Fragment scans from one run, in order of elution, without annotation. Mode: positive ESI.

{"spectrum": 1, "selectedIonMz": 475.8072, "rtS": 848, "peak_list": [[87.040,27.10],[89.056,41.75],[113.128,20.14],[121.062,30.76],[133.085,64.84],[177.110,30.03],[188.106,32.96],[210.118,26.37],[226.949,16.85],[233.193,27.47],[254.141,25.27],[265.165,27.83],[408.755,24.54],[411.234,35.16],[411.735,23.80],[459.283,100.00],[467.302,46.51],[474.305,20.51]]}

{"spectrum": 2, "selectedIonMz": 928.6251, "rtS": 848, "peak_list": [[121.062,9.70],[130.081,5.66],[131.071,7.41],[147.080,7.41],[163.123,5.26],[184.884,6.47],[233.191,19.14],[277.214,5.39],[311.295,62.11],[312.306,10.11],[318.891,5.53],[625.396,7.14],[757.476,48.51],[758.479,33.28],[759.491,8.76],[801.495,8.09],[913.589,6.87],[928.623,100.00]]}

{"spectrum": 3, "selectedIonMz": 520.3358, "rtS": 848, "peak_list": [[89.055,100.00],[133.088,42.31],[134.104,37.50],[158.965,39.43],[165.089,41.36],[177.106,29.81],[211.113,30.76],[231.179,36.55],[232.127,35.57],[277.215,46.14],[345.744,34.62],[349.223,27.88],[445.279,28.86],[451.235,60.60],[453.777,54.79],[503.304,60.60],[517.363,51.90],[520.342,51.90]]}

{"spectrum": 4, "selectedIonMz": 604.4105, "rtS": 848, "peak_list": [[89.055,9.74],[102.064,10.06],[119.081,9.74],[133.085,23.71],[147.078,33.45],[177.121,10.06],[225.887,12.01],[233.191,19.15],[238.166,9.09],[261.111,9.74],[271.152,11.69],[277.217,28.25],[478.267,9.09],[537.342,77.29],[538.340,9.09],[556.596,14.93],[601.361,12.01],[604.404,100.00]]}

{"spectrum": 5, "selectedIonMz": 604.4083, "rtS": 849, "peak_list": [[89.058,15.12],[146.092,11.07],[177.126,16.60],[210.117,11.07],[215.155,11.44],[221.138,10.33],[265.970,10.33],[277.216,19.19],[316.987,10.70],[326.212,11.44],[434.774,21.40],[478.288,11.81],[500.800,11.07],[537.340,26.20],[538.317,16.98],[601.367,14.76],[602.547,10.70],[604.413,100.00]]}

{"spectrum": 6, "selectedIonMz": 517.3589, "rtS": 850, "peak_list": [[87.041,36.75],[89.057,100.00],[121.062,24.70],[133.083,80.72],[147.080,26.51],[177.110,96.96],[188.099,30.12],[209.114,25.30],[221.142,53.61],[233.191,29.51],[243.128,33.73],[277.219,54.81],[321.242,29.51],[403.238,32.54],[455.254,24.70],[509.337,31.91],[515.355,62.03],[517.361,45.76]]}

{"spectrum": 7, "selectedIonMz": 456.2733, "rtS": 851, "peak_list": [[89.056,17.55],[121.059,5.85],[133.082,26.46],[166.090,17.30],[166.114,9.42],[177.126,5.34],[188.099,5.60],[215.091,6.87],[218.075,6.11],[248.126,6.62],[389.214,13.23],[390.070,6.62],[407.210,11.19],[411.719,5.85],[443.252,5.85],[453.294,10.69],[454.212,8.65],[456.277,100.00]]}

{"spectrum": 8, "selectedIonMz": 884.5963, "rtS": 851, "peak_list": [[89.055,5.35],[133.083,9.43],[155.064,3.34],[167.103,4.23],[171.057,3.19],[177.120,3.49],[233.192,21.53],[234.196,8.39],[277.218,18.55],[311.296,62.65],[312.302,12.47],[321.238,4.38],[713.447,23.24],[714.453,12.47],[757.457,3.49],[867.570,8.31],[868.564,7.28],[884.596,100.00]]}

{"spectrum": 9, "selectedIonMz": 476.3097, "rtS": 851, "peak_list": [[89.057,29.09],[119.082,21.64],[124.079,23.13],[131.070,23.13],[133.047,30.60],[133.084,46.26],[204.106,22.38],[209.117,23.13],[233.185,40.29],[282.182,38.81],[317.178,29.86],[370.711,29.09],[407.200,42.52],[459.282,100.00],[467.797,29.86],[473.256,25.38],[473.339,26.86],[473.828,26.86]]}

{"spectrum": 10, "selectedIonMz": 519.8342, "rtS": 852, "peak_list": [[89.058,99.17],[133.082,53.37],[166.093,37.28],[175.096,50.00],[177.111,71.19],[188.105,62.70],[216.918,53.37],[233.185,46.61],[278.180,38.99],[409.323,40.67],[503.308,65.23],[504.305,38.13],[508.838,46.61],[509.358,38.99],[511.317,66.94],[511.818,52.54],[517.359,100.00],[519.834,89.84]]}

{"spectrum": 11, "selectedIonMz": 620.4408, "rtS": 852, "peak_list": [[89.055,5.67],[121.061,2.05],[133.083,8.29],[147.080,2.05],[165.090,2.13],[175.096,0.90],[177.112,4.13],[221.140,1.50],[233.191,6.90],[234.194,1.47],[277.219,6.86],[278.223,1.75],[321.244,2.19],[491.286,2.46],[603.413,26.37],[604.418,11.35],[605.420,1.82],[620.442,100.00]]}

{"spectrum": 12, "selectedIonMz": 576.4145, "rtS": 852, "peak_list": [[89.056,8.28],[121.062,4.69],[133.084,10.94],[147.079,2.97],[165.090,4.22],[177.112,4.51],[209.120,2.03],[221.137,1.85],[233.190,13.53],[234.193,3.51],[277.218,13.66],[278.222,2.24],[321.247,2.09],[447.263,6.12],[559.388,41.24],[560.391,12.92],[561.392,2.43],[576.415,100.00]]}

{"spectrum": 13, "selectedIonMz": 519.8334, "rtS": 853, "peak_list": [[89.056,65.04],[121.063,82.91],[131.071,35.77],[133.086,100.00],[165.089,49.58],[177.118,89.45],[210.117,39.84],[320.183,30.08],[348.224,37.40],[412.336,30.88],[452.783,39.01],[453.285,43.09],[455.259,84.57],[500.344,43.90],[503.309,65.87],[508.848,34.16],[509.353,67.48],[517.369,56.10]]}

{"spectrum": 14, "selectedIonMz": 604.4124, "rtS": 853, "peak_list": [[87.040,10.96],[133.089,13.77],[161.083,7.31],[166.089,7.31],[177.109,11.52],[233.194,18.54],[254.144,7.31],[277.207,10.96],[328.995,7.87],[365.273,8.15],[437.297,10.11],[478.293,9.27],[489.039,8.15],[500.309,8.71],[537.343,36.52],[538.347,24.72],[602.377,12.65],[604.412,100.00]]}

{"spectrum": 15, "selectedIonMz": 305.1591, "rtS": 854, "peak_list": [[123.114,2.62],[175.097,1.94],[187.032,2.62],[190.026,5.02],[212.198,2.74],[264.966,2.05],[286.180,1.94],[303.116,1.37],[303.147,12.77],[305.159,100.00]]}

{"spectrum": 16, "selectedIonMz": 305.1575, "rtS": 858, "peak_list": [[192.019,2.43],[250.248,1.58],[303.141,1.90],[303.164,2.64],[305.158,100.00]]}

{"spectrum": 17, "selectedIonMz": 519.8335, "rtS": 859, "peak_list": [[89.054,100.00],[113.127,23.21],[121.062,29.27],[165.085,30.93],[166.090,29.83],[216.923,24.87],[415.264,24.87],[452.780,23.75],[453.277,35.91],[455.254,25.42],[455.757,30.40],[503.316,66.85],[508.840,61.33],[511.339,48.07],[511.818,28.74],[512.321,37.01],[517.364,27.61],[519.833,42.53]]}

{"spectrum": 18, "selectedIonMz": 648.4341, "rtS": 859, "peak_list": [[165.083,15.17],[167.104,16.08],[184.893,19.64],[209.128,14.28],[216.928,15.62],[233.186,32.59],[277.221,37.50],[283.178,13.84],[316.180,16.08],[335.101,16.52],[466.815,16.08],[495.318,13.84],[513.878,13.84],[551.366,14.28],[581.362,50.88],[582.363,26.34],[645.378,33.03],[648.429,100.00]]}

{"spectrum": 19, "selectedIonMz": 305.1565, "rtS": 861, "peak_list": [[91.051,2.65],[113.057,2.55],[162.991,2.74],[213.228,2.08],[236.984,1.80],[245.105,2.93],[258.129,2.84],[303.050,1.42],[303.143,14.58],[305.157,100.00]]}

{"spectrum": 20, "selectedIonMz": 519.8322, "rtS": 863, "peak_list": [[89.055,50.24],[133.086,51.27],[165.086,33.67],[177.112,100.00],[216.919,21.11],[232.131,27.64],[277.217,33.15],[451.233,25.12],[453.289,23.62],[455.264,22.61],[455.756,40.21],[503.305,28.15],[508.839,22.11],[509.346,27.64],[509.839,19.59],[511.316,36.69],[511.820,40.21],[517.356,24.62]]}

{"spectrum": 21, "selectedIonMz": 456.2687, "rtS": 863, "peak_list": [[113.134,8.95],[133.081,9.54],[166.094,6.36],[209.114,5.96],[210.112,5.76],[232.124,8.15],[254.142,12.93],[288.890,5.76],[320.181,8.35],[327.948,6.56],[348.726,6.16],[367.955,6.96],[389.721,6.36],[435.228,6.16],[445.287,9.74],[446.295,6.36],[454.287,6.36],[456.270,100.00]]}

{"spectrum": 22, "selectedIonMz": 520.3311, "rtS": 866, "peak_list": [[89.054,100.00],[90.973,30.40],[133.082,83.45],[166.092,23.21],[177.107,52.49],[232.131,21.00],[233.188,45.85],[304.694,33.15],[455.257,33.69],[456.770,35.91],[486.825,23.75],[503.304,74.61],[504.328,28.74],[508.956,21.55],[511.324,28.17],[511.822,32.59],[517.375,33.15],[520.337,89.50]]}

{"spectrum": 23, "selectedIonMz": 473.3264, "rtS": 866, "peak_list": [[89.057,34.62],[133.083,100.00],[144.076,16.24],[165.089,18.80],[177.109,16.24],[210.119,23.93],[221.137,23.50],[227.127,23.50],[233.189,41.87],[266.970,27.34],[303.138,17.52],[348.210,18.37],[359.205,28.64],[408.753,16.66],[411.223,56.84],[459.281,50.00],[467.295,41.46],[471.327,33.33]]}

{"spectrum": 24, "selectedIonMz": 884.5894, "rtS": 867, "peak_list": [[89.056,6.27],[121.061,5.97],[133.083,18.58],[147.079,6.57],[175.105,4.55],[216.920,4.03],[233.189,16.13],[234.196,5.08],[235.970,3.58],[277.216,13.59],[311.301,5.37],[713.441,8.06],[714.450,7.91],[757.467,3.66],[839.439,3.36],[867.547,6.12],[868.572,4.55],[884.589,100.00]]}

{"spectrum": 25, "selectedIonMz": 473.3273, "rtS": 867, "peak_list": [[86.923,48.95],[87.042,25.00],[89.055,100.00],[121.064,60.94],[133.080,60.94],[165.086,52.59],[177.119,29.17],[210.116,28.12],[226.950,28.12],[233.191,52.59],[277.216,30.20],[315.173,34.89],[348.224,23.96],[359.204,40.62],[459.283,44.26],[464.815,40.62],[467.293,37.50],[471.333,31.76]]}

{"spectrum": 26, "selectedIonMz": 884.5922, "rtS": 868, "peak_list": [[89.054,5.90],[117.065,3.05],[121.060,8.40],[133.084,8.95],[177.109,3.40],[226.953,3.40],[233.188,12.49],[277.214,8.19],[347.786,2.78],[391.194,2.85],[581.359,2.57],[713.454,8.53],[757.460,5.27],[818.476,2.50],[867.569,10.89],[868.572,3.75],[869.572,3.33],[884.591,100.00]]}

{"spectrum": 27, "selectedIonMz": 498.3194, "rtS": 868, "peak_list": [[89.056,3.65],[121.060,8.03],[133.084,3.22],[177.109,7.72],[178.117,3.28],[188.104,2.98],[209.117,3.16],[226.952,17.44],[276.153,4.14],[277.199,3.71],[304.184,3.10],[326.716,3.95],[433.244,3.28],[489.305,8.57],[495.321,100.00],[496.322,16.24],[496.391,3.34],[498.313,4.62]]}

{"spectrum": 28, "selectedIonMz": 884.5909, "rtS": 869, "peak_list": [[87.040,3.29],[89.054,10.44],[121.062,5.86],[133.081,6.25],[147.077,5.73],[165.089,8.70],[177.112,4.77],[216.912,3.48],[221.141,3.09],[233.190,18.49],[277.216,7.99],[311.299,4.45],[713.439,5.93],[714.469,5.67],[757.472,5.61],[758.477,4.70],[867.563,11.79],[884.588,100.00]]}

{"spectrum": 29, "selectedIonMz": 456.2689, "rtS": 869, "peak_list": [[103.033,4.41],[177.110,6.17],[184.888,5.58],[217.103,4.85],[226.958,5.43],[248.130,6.17],[254.154,4.41],[277.214,5.73],[304.181,4.55],[320.188,6.02],[389.221,23.50],[389.716,11.75],[441.337,5.43],[445.776,5.29],[451.218,9.84],[453.207,9.69],[454.291,5.43],[456.270,100.00]]}

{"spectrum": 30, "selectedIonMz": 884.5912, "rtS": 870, "peak_list": [[87.039,3.65],[89.055,15.48],[121.060,3.12],[133.082,8.63],[226.950,3.35],[233.191,24.85],[247.206,2.83],[257.135,3.12],[277.216,15.62],[566.935,3.20],[581.365,2.98],[625.389,4.39],[713.440,8.78],[757.468,10.27],[867.495,3.57],[867.556,11.46],[868.573,3.35],[884.590,100.00]]}

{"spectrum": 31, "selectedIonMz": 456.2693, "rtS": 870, "peak_list": [[166.096,4.40],[171.059,3.82],[177.106,3.82],[187.948,4.17],[208.162,4.98],[210.113,8.92],[232.131,4.87],[243.144,4.17],[298.164,4.52],[348.215,4.29],[389.215,8.58],[419.223,6.02],[437.234,5.10],[445.785,6.60],[451.236,6.72],[453.204,5.33],[453.793,5.79],[456.269,100.00]]}

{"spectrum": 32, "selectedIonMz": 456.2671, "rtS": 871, "peak_list": [[89.056,7.59],[121.062,4.98],[133.080,9.52],[158.963,6.34],[199.093,3.96],[210.115,11.32],[235.139,4.42],[248.148,6.79],[254.144,7.14],[282.191,4.76],[389.218,13.24],[389.716,9.29],[407.205,6.23],[445.282,7.81],[452.230,4.53],[453.198,5.10],[453.783,6.34],[456.270,100.00]]}

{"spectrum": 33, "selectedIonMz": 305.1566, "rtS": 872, "peak_list": [[90.963,3.11],[212.225,3.57],[213.220,3.46],[303.141,8.76],[303.173,1.96],[303.240,1.61],[305.155,100.00]]}

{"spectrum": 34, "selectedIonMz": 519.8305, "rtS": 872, "peak_list": [[89.055,100.00],[121.060,39.09],[131.069,29.32],[133.082,94.73],[135.114,37.60],[165.086,28.56],[177.108,28.56],[210.116,90.23],[211.124,32.32],[221.135,28.56],[353.217,27.81],[455.268,45.12],[503.303,51.12],[508.840,39.84],[509.338,74.41],[511.302,73.68],[517.386,33.84],[519.838,63.92]]}

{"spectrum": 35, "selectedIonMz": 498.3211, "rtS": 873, "peak_list": [[89.054,17.09],[90.974,9.82],[121.062,7.65],[133.083,8.97],[158.964,6.42],[188.105,8.97],[226.951,44.58],[233.181,8.31],[277.214,10.39],[362.926,10.58],[431.266,9.35],[433.239,12.84],[489.318,10.10],[489.801,9.91],[494.317,9.82],[495.318,100.00],[496.316,14.45],[498.316,12.08]]}

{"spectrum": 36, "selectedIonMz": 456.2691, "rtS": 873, "peak_list": [[89.055,5.44],[113.127,15.48],[133.083,14.79],[177.115,6.81],[188.102,5.61],[210.117,7.82],[216.923,5.10],[226.115,5.10],[232.120,6.81],[277.230,6.97],[304.192,5.10],[314.059,5.78],[326.204,5.27],[389.214,13.27],[438.239,5.61],[451.232,13.44],[453.206,11.05],[456.271,100.00]]}

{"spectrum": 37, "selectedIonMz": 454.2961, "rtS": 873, "peak_list": [[89.054,11.18],[121.063,11.45],[133.084,26.81],[135.063,8.94],[165.088,11.18],[166.095,12.57],[199.134,11.18],[209.115,11.73],[221.142,11.45],[322.245,15.92],[389.217,31.84],[389.678,10.89],[389.725,13.40],[445.273,9.50],[450.281,8.94],[451.301,100.00],[452.267,15.64],[452.305,38.26]]}

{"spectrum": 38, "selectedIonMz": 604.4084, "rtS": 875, "peak_list": [[89.051,18.32],[121.060,39.04],[133.082,48.22],[144.076,12.74],[158.964,12.74],[188.104,13.15],[221.144,18.73],[226.943,13.15],[233.189,22.71],[275.199,13.15],[299.053,14.34],[430.798,13.94],[537.330,13.55],[592.384,15.54],[596.890,13.94],[601.859,18.73],[602.363,48.61],[604.413,100.00]]}

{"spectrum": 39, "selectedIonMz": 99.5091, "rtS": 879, "peak_list": [[78.995,4.14],[87.999,25.73],[89.995,5.62],[97.006,100.00],[98.003,8.87]]}

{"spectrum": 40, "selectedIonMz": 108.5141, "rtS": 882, "peak_list": [[77.999,25.29],[87.000,66.46],[90.943,18.24],[95.004,12.94],[96.005,100.00],[97.006,44.12],[98.009,30.59],[99.941,13.53],[105.012,37.06],[106.013,19.41]]}

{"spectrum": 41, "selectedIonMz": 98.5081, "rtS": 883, "peak_list": [[86.005,2.01],[87.000,100.00],[88.000,2.86],[88.022,2.75],[90.943,2.01],[92.949,3.18],[95.978,2.33],[96.006,41.94],[97.007,29.76]]}

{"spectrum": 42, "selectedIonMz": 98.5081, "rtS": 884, "peak_list": [[77.994,7.47],[82.993,2.91],[86.001,2.70],[87.000,99.46],[87.073,4.25],[87.999,5.08],[90.944,4.98],[95.001,4.67],[95.972,2.91],[96.005,100.00],[96.077,3.42],[97.007,27.08]]}

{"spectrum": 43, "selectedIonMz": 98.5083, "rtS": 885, "peak_list": [[77.994,10.85],[86.000,2.51],[86.999,81.93],[88.003,9.14],[95.008,8.94],[95.887,2.71],[96.005,100.00],[97.007,9.34]]}

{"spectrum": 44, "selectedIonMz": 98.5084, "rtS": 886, "peak_list": [[77.993,6.64],[82.990,4.01],[87.000,100.00],[87.023,3.59],[87.998,6.64],[90.004,4.57],[90.942,12.17],[91.104,2.91],[96.005,80.91],[97.005,22.13]]}

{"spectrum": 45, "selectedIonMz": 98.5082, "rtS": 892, "peak_list": [[77.996,2.32],[86.001,6.52],[87.000,85.11],[87.112,2.27],[90.946,2.21],[95.010,2.95],[96.005,100.00],[97.007,3.63]]}

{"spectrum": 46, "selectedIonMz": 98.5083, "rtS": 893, "peak_list": [[77.996,5.32],[86.002,2.36],[87.000,100.00],[88.000,4.85],[90.944,8.15],[95.007,4.25],[96.005,70.90]]}

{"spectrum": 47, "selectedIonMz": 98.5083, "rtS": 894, "peak_list": [[77.995,5.16],[86.003,6.57],[87.000,100.00],[87.087,3.64],[90.942,5.59],[96.005,96.88]]}

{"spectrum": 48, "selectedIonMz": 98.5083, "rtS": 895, "peak_list": [[77.994,10.51],[78.050,2.02],[87.000,96.97],[87.063,2.02],[88.001,2.79],[90.941,5.05],[96.005,100.00],[97.005,5.40]]}

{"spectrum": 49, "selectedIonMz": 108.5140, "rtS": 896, "peak_list": [[77.994,5.32],[86.002,10.36],[87.000,100.00],[90.943,2.03],[95.007,4.97],[96.005,56.79],[96.130,2.38],[99.945,6.86],[105.010,6.30]]}

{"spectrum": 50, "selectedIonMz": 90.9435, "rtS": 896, "peak_list": [[86.935,13.61],[87.001,100.00],[88.000,56.79],[90.946,11.27]]}

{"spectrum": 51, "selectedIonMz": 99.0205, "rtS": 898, "peak_list": [[77.991,12.93],[87.000,100.00],[90.943,9.91],[96.005,25.85]]}

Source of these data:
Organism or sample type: Citrus sinensis
Acquired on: maXis 4G
This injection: material: leaf; extract: ethanol (100%)
Project: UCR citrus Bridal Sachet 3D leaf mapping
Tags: citrus, orange, HLB, greening, leaf
